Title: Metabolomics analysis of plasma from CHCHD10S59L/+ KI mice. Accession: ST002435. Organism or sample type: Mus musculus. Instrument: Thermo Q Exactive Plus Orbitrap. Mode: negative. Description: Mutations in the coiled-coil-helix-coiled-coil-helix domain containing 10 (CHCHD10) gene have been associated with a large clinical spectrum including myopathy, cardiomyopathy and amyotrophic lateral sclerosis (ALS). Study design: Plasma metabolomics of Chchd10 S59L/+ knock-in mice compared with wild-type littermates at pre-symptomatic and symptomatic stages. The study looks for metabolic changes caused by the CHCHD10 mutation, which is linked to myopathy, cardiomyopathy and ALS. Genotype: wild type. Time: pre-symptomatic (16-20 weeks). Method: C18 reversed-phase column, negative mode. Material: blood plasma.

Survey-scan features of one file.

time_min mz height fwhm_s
2.08 73.028 6.0e5 5
2.08 118.926 3.3e5 2
2.09 99.925 5.1e5 8
2.10 221.067 2.4e5 7
2.11 119.034 4.4e5 1
2.13 118.926 3.2e5 3
2.14 262.026 2.2e5 11
2.17 239.903 4.1e5 402
2.17 145.050 3.1e5 46
2.17 162.893 2.2e5 251
2.18 157.061 1.7e5 32
2.19 99.925 4.3e5 2
2.19 118.926 3.3e5 5
2.19 97.958 3.2e5 44
2.19 358.811 2.1e5 52
2.21 215.886 2.3e5 12
2.21 251.864 1.7e5 4
2.22 209.834 2.5e5 191
2.22 163.846 1.5e5 194
2.22 213.888 4.4e5 60
2.25 164.947 1.9e5 15
2.29 118.926 3.2e5 5
2.30 125.872 1.5e5 190
2.31 227.905 3.6e5 8
2.31 253.919 3.0e5 7
2.31 61.987 2.6e5 72
2.31 229.902 2.5e5 7
2.31 183.876 2.2e5 56
2.32 247.963 3.8e5 7
2.32 144.923 5.4e5 26
2.34 99.925 4.9e5 5
2.35 159.859 2.3e5 190
2.37 122.893 4.4e5 197
2.38 291.866 1.7e5 51
2.39 180.912 1.9e5 50
2.40 118.926 3.2e5 6
2.40 173.045 2.4e5 6
2.44 99.925 5.2e5 12
2.44 98.963 3.5e5 51
2.47 96.949 1.5e5 2
2.48 145.050 4.1e5 9
2.49 118.926 3.1e5 2
2.50 114.933 5.5e5 6
2.51 164.947 1.8e5 32
2.51 390.108 1.8e5 10
2.51 159.029 2.2e5 15
2.52 292.141 9.6e5 13
2.53 130.086 7.3e5 13
2.54 202.108 3.1e5 10
2.54 114.933 5.6e5 288
2.55 103.919 9.0e5 421
2.55 118.926 2.9e5 9
2.55 247.839 2.1e5 43
2.55 96.949 2.0e5 4
2.56 226.918 1.7e5 54
2.56 227.067 5.2e5 5
2.56 273.073 3.1e5 5
2.61 97.958 2.9e5 25
2.62 207.836 8.3e5 191
2.62 205.839 8.1e5 191
2.62 161.849 1.8e5 63
2.64 194.012 1.5e5 24
2.67 118.926 2.8e5 3
2.67 204.892 1.8e5 48
2.67 87.007 5.0e5 2
2.67 323.029 1.6e5 10
2.72 118.926 2.9e5 8
2.72 115.039 2.3e5 17
2.73 99.925 5.0e5 21
2.78 173.008 6.9e5 12
2.78 129.018 4.3e5 14
2.79 85.028 1.6e5 15
2.79 180.033 1.8e5 10
2.80 87.007 5.6e5 356
2.83 147.065 2.2e5 5
2.85 118.926 2.9e5 2
2.90 113.023 2.3e5 5
2.94 275.958 2.7e5 5
2.94 99.925 4.8e5 5
2.95 267.074 4.6e5 6
2.99 305.100 1.6e5 18
2.99 145.050 2.2e5 4
3.04 118.926 2.8e5 19
3.07 323.029 1.7e5 11
3.08 99.925 4.4e5 6
3.13 103.039 3.4e5 151
3.16 352.854 4.9e5 199
3.19 113.925 1.7e5 3
3.22 118.926 2.9e5 8
3.22 90.932 2.1e5 96
3.22 113.925 1.7e5 3
3.28 227.894 2.0e5 176
3.37 308.995 8.3e5 6
3.37 118.926 2.6e5 4
3.37 318.010 1.7e5 5
3.37 312.003 1.6e5 6
3.37 232.059 5.4e5 5
3.37 147.044 2.7e5 5
3.37 299.936 2.3e5 4
3.37 294.030 2.2e5 6
3.37 248.033 1.7e5 5
3.38 144.923 6.2e5 136
3.38 99.925 5.6e5 21
3.38 324.914 2.4e5 4
3.38 117.018 2.0e5 13
3.38 428.068 2.0e5 3
3.38 123.901 1.9e5 38
3.38 474.074 1.5e5 4
3.38 355.000 2.1e5 6
3.38 297.939 1.9e5 4
3.39 113.925 2.2e5 73
3.39 370.128 4.6e5 6
3.40 147.065 1.6e5 2
3.41 118.926 2.3e5 3
3.44 147.065 2.4e5 4
3.47 113.023 2.0e5 2
3.48 99.925 4.4e5 2
3.48 118.926 2.7e5 4
3.57 99.925 4.6e5 9
3.57 90.932 2.0e5 15
3.58 118.926 2.7e5 45
3.60 117.018 1.8e5 27
3.71 113.023 2.3e5 15
3.72 99.925 4.5e5 7
3.72 101.023 3.7e5 69
3.76 188.092 1.5e5 6
3.76 113.023 2.0e5 2
3.80 245.114 3.0e5 5
3.82 90.932 1.8e5 3
3.86 113.023 4.1e5 13
3.91 90.932 2.1e5 7
3.92 225.897 5.9e5 363
3.92 142.050 2.4e5 9
3.93 117.055 3.7e5 6
3.97 170.941 1.7e5 150
3.97 90.932 1.9e5 4
4.05 198.936 8.0e5 260
4.05 117.018 1.7e5 16
4.05 205.936 1.9e5 298
4.07 90.932 2.1e5 8
4.08 113.023 2.3e5 10
4.16 197.902 3.0e5 355
4.18 117.018 1.7e5 2
4.19 236.930 1.9e5 322
4.22 111.019 1.8e5 17
4.23 179.936 2.5e5 364
4.25 235.072 3.1e5 5
4.26 117.018 2.0e5 3
4.26 113.023 2.1e5 4
4.31 113.023 2.3e5 4
4.33 90.932 2.1e5 11
4.37 117.018 2.0e5 6
4.38 163.941 2.3e5 302
4.38 90.932 1.9e5 9
4.43 285.910 2.3e5 172
4.43 219.845 1.7e5 113
4.43 118.926 2.6e5 10
4.44 117.018 2.2e5 5
4.45 306.906 1.7e5 6
4.45 118.926 2.3e5 2
4.46 212.054 4.4e5 6
4.46 288.990 3.9e5 6
4.46 304.908 1.9e5 5
4.46 74.023 4.1e5 6
4.48 308.099 2.1e5 354
4.49 111.019 1.9e5 44
4.52 387.115 2.2e5 1
4.59 113.925 2.1e5 9
4.62 369.006 8.3e5 26
4.62 233.931 3.0e5 370
4.62 353.011 2.3e5 21
4.62 118.926 2.7e5 13
4.62 117.018 2.5e5 12
4.66 90.932 1.9e5 6
4.72 118.926 2.6e5 5
4.73 117.055 5.2e5 4
4.77 113.023 2.2e5 32
4.79 217.865 4.2e5 147
4.79 101.023 3.7e5 26
4.85 159.065 2.5e5 8
4.86 117.055 5.9e5 5
4.87 261.979 1.6e5 5
4.87 117.018 3.0e5 41
4.90 309.110 4.0e5 3
4.92 113.023 2.0e5 1
4.93 143.070 2.0e5 4
4.99 164.071 4.7e5 5
5.00 236.093 3.2e5 5
5.01 188.092 1.6e5 5
5.03 101.023 3.3e5 6
5.06 118.926 2.7e5 20
5.09 340.104 1.5e5 3
5.10 313.057 4.6e5 5
5.14 287.089 9.2e5 3
5.14 277.060 3.0e5 3
5.14 111.019 2.1e5 8
5.14 365.948 1.6e5 3
5.20 132.867 2.2e5 54
5.21 101.023 3.6e5 56
5.22 215.868 7.2e5 138
